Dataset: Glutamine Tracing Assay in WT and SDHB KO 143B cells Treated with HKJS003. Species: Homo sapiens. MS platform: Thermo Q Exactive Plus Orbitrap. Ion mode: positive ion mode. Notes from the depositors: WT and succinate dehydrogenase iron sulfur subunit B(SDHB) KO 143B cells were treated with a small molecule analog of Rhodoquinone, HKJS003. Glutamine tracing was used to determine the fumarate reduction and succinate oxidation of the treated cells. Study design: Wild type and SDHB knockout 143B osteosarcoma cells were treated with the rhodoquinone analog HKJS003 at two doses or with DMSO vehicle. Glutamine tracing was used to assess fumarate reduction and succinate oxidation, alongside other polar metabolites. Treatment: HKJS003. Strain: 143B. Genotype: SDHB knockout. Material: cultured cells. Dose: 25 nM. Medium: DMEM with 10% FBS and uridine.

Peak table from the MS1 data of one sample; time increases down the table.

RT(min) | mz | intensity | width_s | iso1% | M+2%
16.03 | 98.080 | 2.2e4 | 13 | - | -
16.03 | 213.094 | 2.0e4 | 13 | - | -
16.06 | 394.353 | 3.1e4 | 12 | - | -
16.06 | 108.058 | 2.7e4 | 25 | - | -
16.06 | 237.164 | 2.6e4 | 17 | - | -
16.06 | 221.892 | 2.2e4 | 10 | - | -
16.08 | 400.244 | 2.9e4 | 16 | - | -
16.08 | 170.154 | 2.8e4 | 36 | - | -
16.08 | 610.184 | 2.4e4 | 30 | - | -
16.13 | 154.913 | 2.9e4 | 16 | - | -
16.13 | 420.332 | 2.4e4 | 9 | - | -
16.15 | 118.082 | 4.9e4 | 28 | - | -
16.15 | 126.055 | 3.2e4 | 131 | - | -
16.15 | 377.926 | 2.2e4 | 12 | - | -
16.18 | 225.185 | 3.6e4 | 29 | - | -
16.18 | 289.274 | 2.8e4 | 15 | - | -
16.18 | 246.170 | 2.3e4 | 10 | - | -
16.18 | 212.165 | 2.3e4 | 10 | - | -
16.18 | 134.060 | 2.2e4 | 12 | - | -
16.20 | 132.166 | 2.9e4 | 67 | - | -
16.20 | 156.918 | 2.4e4 | 20 | - | -
16.22 | 88.079 | 3.9e4 | 44 | - | -
16.22 | 239.201 | 3.0e4 | 54 | - | -
16.22 | 199.170 | 2.6e4 | 7 | - | -
16.22 | 126.075 | 2.5e4 | 17 | - | -
16.22 | 116.053 | 2.4e4 | 17 | - | -
16.25 | 197.117 | 3.1e4 | 15 | - | -
16.25 | 173.129 | 2.9e4 | 10 | - | -
16.27 | 383.218 | 2.1e4 | 6 | - | -
16.30 | 130.154 | 4.5e4 | 26 | - | -
16.30 | 137.984 | 2.9e4 | 15 | - | -
16.30 | 165.128 | 2.6e4 | 16 | - | -
16.35 | 239.164 | 2.8e4 | 12 | - | -
16.37 | 340.268 | 2.1e4 | 16 | - | -
